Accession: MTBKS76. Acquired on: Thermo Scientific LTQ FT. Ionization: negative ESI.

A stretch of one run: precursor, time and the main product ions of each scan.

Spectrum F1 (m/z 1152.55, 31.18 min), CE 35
1106.25	100

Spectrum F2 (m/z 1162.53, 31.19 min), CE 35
1070.25	2
1114.31	2
1115.50	13
1116.28	100

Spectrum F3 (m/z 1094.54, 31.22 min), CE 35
1046.27	7
1048.23	100

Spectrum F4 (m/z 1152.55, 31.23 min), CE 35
1104.11	3
1106.27	100

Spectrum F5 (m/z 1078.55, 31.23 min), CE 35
1032.28	100

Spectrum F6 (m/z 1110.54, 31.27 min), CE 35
1064.26	100

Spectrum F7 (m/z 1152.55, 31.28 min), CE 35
1064.33	3
1104.24	6
1106.21	100

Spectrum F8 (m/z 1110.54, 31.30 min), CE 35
1064.25	100

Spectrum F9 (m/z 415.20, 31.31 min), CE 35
160.95	3
179.03	19
206.99	100
224.86	4
274.87	13
278.89	3
304.06	93
347.37	20
348.00	45
368.11	3
368.84	3
369.98	6
371.08	4

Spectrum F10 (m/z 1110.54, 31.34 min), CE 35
1064.34	100

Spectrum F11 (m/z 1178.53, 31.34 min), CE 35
1064.20	3
1132.11	100

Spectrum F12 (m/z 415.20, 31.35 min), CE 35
160.97	4
178.93	18
207.04	100
224.90	5
274.92	13
277.95	2
278.88	3
304.09	79
347.83	62
367.97	3
368.83	3
369.86	6
379.77	4
